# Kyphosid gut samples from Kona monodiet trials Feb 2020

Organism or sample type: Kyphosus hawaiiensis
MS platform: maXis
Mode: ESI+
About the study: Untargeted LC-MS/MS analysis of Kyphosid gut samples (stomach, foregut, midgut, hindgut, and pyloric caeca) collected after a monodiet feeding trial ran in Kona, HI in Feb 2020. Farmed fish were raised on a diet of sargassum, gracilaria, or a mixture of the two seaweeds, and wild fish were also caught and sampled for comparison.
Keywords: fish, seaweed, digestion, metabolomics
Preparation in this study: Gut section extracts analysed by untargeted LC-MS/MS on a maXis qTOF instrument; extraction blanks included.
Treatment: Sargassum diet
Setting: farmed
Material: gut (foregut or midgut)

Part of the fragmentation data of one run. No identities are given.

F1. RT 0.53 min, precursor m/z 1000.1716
90.977 → 22
122.925 → 13
158.965 → 33
174.938 → 19
191.079 → 34
200.041 → 16
207.052 → 26
226.952 → 100
242.926 → 80
258.901 → 16
327.051 → 14
378.902 → 10
430.912 → 15
446.888 → 13

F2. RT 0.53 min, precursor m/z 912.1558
106.950 → 11
158.964 → 37
191.077 → 27
200.041 → 18
226.952 → 100
242.925 → 47
300.896 → 23
362.927 → 24
368.884 → 35
430.913 → 20
436.870 → 43
504.857 → 31
572.843 → 25
640.832 → 19

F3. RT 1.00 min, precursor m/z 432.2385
132.101 → 17
170.051 → 23
171.034 → 11
187.108 → 13
188.059 → 20
201.123 → 11
206.071 → 22
207.053 → 11
224.080 → 48
301.108 → 11
301.144 → 38
319.155 → 100
320.157 → 13
337.165 → 57

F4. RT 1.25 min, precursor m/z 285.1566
98.059 → 2
110.034 → 4
110.071 → 5
116.070 → 6
135.030 → 14
141.103 → 5
152.057 → 100
153.042 → 6
153.058 → 7
156.076 → 2
175.120 → 10
199.108 → 4
213.125 → 5
227.104 → 3

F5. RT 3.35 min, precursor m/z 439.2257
110.071 → 100
143.118 → 34
171.114 → 15
199.108 → 29
215.140 → 77
221.105 → 25
227.104 → 25
231.098 → 12
267.111 → 26
354.172 → 17
356.147 → 22
378.142 → 15
396.152 → 21
424.146 → 13

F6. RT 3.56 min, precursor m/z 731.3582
86.096 → 10
183.077 → 11
185.129 → 8
185.166 → 16
200.103 → 100
201.107 → 13
213.162 → 11
215.141 → 9
231.062 → 7
313.189 → 69
314.173 → 12
328.185 → 8
412.255 → 16
731.361 → 10

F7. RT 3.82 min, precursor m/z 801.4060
200.140 → 47
217.119 → 64
228.135 → 100
332.146 → 20
357.178 → 86
358.177 → 21
397.209 → 20
415.219 → 24
470.261 → 22
486.257 → 17
528.304 → 17
585.288 → 38
599.340 → 34
801.402 → 19

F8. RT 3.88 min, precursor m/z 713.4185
86.095 → 21
155.082 → 48
214.119 → 28
240.171 → 14
268.167 → 100
269.172 → 18
351.165 → 15
353.258 → 27
368.192 → 21
381.253 → 39
481.277 → 38
500.307 → 74
501.314 → 23
594.360 → 18

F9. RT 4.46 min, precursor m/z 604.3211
86.096 → 13
120.082 → 7
172.115 → 17
217.138 → 77
218.141 → 16
219.140 → 7
229.120 → 7
229.157 → 6
245.133 → 48
246.135 → 5
247.112 → 100
248.117 → 12
249.113 → 5
360.206 → 6

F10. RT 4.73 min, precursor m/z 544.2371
156.034 → 5
333.063 → 10
347.194 → 100
348.199 → 15
403.218 → 11
421.230 → 89
422.236 → 27
483.185 → 39
484.184 → 10
485.197 → 5
501.197 → 99
502.199 → 17
503.211 → 6
544.238 → 16

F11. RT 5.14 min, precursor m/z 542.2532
100.111 → 1
137.060 → 1
144.104 → 1
162.113 → 1
236.150 → 2
277.178 → 1
512.323 → 9
513.323 → 2
540.393 → 1
542.252 → 100

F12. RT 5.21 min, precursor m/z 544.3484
100.111 → 1
137.059 → 5
144.102 → 3
156.033 → 1
231.174 → 1
236.150 → 5
249.187 → 1
277.182 → 3
494.293 → 2
512.324 → 27
513.325 → 9
514.328 → 1
542.250 → 2
544.348 → 100
